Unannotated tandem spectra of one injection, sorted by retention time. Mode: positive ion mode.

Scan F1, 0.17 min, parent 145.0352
84.9598 (100), 122.0192 (51), 102.9703 (24), 121.9662 (12), 120.9809 (12), 56.9653 (4), 97.0077 (4)

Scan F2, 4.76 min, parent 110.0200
87.0041 (100), 96.0093 (12), 88.0042 (6), 77.9989 (5), 56.9652 (4)

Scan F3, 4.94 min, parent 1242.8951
355.2633 (100), 373.2738 (61), 426.3214 (29), 356.2665 (9), 337.2523 (6), 374.2772 (6), 319.2417 (4), 391.2841 (4)

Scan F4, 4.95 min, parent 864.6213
355.2633 (100), 373.2739 (80), 438.3211 (29), 356.2669 (14), 374.2777 (9), 337.2526 (6), 391.2842 (5)

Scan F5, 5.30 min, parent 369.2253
369.2262 (100), 90.9768 (13), 85.0285 (10), 297.0762 (10), 276.3399 (6), 187.0302 (5)

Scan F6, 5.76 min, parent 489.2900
489.2866 (100), 421.1606 (13), 90.9772 (8), 81.0700 (7), 455.3798 (7), 392.9088 (6), 236.0914 (6), 458.8061 (6), 109.1012 (6), 223.0228 (6), 471.2762 (6), 107.0852 (5), 67.0686 (5)

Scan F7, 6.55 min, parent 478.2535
478.2547 (100), 165.0909 (69), 434.2657 (34), 322.1401 (32), 343.2215 (30), 90.9768 (8), 205.1199 (7), 95.0853 (7), 300.1551 (6), 166.0945 (6), 407.0881 (5), 204.0006 (5), 297.0484 (5), 150.8806 (4)

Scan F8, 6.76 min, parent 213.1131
213.1137 (100), 88.0758 (23), 149.9405 (8), 88.9527 (6), 133.0857 (4), 172.9572 (3)

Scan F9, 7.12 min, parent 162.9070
122.0712 (100), 117.9795 (36), 135.0914 (36), 105.0343 (30), 139.9819 (29), 148.0742 (28), 115.9632 (26), 114.9677 (25)

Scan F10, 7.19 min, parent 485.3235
485.3205 (100), 397.2708 (58), 321.2758 (15), 90.9768 (9), 288.1570 (8), 106.1176 (7), 59.9514 (5)

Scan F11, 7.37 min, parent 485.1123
485.1129 (100), 321.2772 (7), 144.9456 (3), 202.2294 (3), 99.9949 (3)

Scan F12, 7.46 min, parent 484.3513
484.3515 (100), 321.2759 (83), 64.9778 (10), 316.3353 (7)

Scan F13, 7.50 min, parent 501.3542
501.3566 (100), 90.9765 (18), 158.9640 (10), 342.7253 (5), 473.6640 (5)

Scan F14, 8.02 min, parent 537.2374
165.0909 (100), 401.2634 (57), 327.2264 (55), 129.9877 (28), 119.0079 (25), 265.9615 (17), 166.0941 (8), 90.9766 (8), 402.2687 (7), 158.9648 (6), 158.0728 (5), 369.7213 (4)

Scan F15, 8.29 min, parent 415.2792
327.2268 (100), 133.0236 (65), 415.2794 (54), 328.2309 (12)

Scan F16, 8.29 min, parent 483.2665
415.2795 (100), 327.2267 (79), 133.0236 (44), 416.2819 (15), 328.2311 (5)

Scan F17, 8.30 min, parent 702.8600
226.9516 (100), 158.9641 (65), 90.9766 (56), 362.9254 (16)

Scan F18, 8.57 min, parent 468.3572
468.3574 (100), 186.0652 (12), 305.2812 (10), 268.7734 (2)

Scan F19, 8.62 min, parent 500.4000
500.4006 (100), 90.9768 (33), 158.9636 (26), 226.9521 (15), 227.9553 (7), 114.8545 (4), 358.2430 (3), 57.0704 (3)

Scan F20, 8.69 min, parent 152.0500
152.0472 (100), 88.0042 (26), 59.0735 (24), 97.0095 (23), 58.0656 (11), 111.0202 (6), 86.0857 (4), 76.0670 (4)

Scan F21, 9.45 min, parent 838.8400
226.9513 (100), 158.9639 (55), 90.9765 (37), 362.9278 (13), 817.2963 (7), 538.5536 (7), 824.7509 (7), 155.9815 (6), 98.8720 (5), 82.8884 (5), 185.2019 (5)

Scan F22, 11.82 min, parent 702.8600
226.9517 (100), 158.9642 (63), 90.9766 (54), 362.9265 (14), 294.9388 (4)

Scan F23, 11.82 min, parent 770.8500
226.9516 (100), 158.9641 (58), 90.9766 (49), 362.9265 (14), 430.9127 (6)

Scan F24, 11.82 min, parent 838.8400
226.9516 (100), 158.9641 (52), 90.9766 (42), 362.9266 (18), 430.9137 (10)

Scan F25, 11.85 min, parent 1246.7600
226.9516 (100), 90.9766 (47), 158.9637 (46), 430.9126 (7), 362.9271 (6), 226.9314 (6), 458.1856 (5), 104.8795 (5), 91.0784 (4), 161.1415 (4), 87.0862 (4)

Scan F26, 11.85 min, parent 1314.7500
226.9515 (100), 158.9645 (40), 90.9767 (28), 802.0574 (10), 1189.9432 (9), 466.9856 (8), 1290.5660 (8), 68.9815 (7), 389.1847 (7), 174.0825 (7), 66.9847 (6)

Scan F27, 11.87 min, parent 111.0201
88.0043 (100), 97.0095 (69), 87.0041 (54), 89.0019 (16), 98.0072 (13), 70.0654 (11), 96.0092 (7), 69.0450 (4)

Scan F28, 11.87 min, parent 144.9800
121.9661 (100), 62.9294 (17), 103.9555 (12), 144.9821 (4)

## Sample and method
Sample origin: Homo sapiens
Mass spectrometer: Q Exactive
Preparation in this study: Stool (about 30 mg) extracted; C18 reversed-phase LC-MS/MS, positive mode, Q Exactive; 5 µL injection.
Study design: Human stool samples from people with inflammatory bowel disease were analysed by untargeted LC-MS/MS in positive mode. The set includes solvent blanks, washes, standard mixes and a QC.
Clinical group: inflammatory bowel disease
Method: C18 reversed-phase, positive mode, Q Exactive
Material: feces
Study: SEED - Hyperbaric
Keywords: stool
Accession: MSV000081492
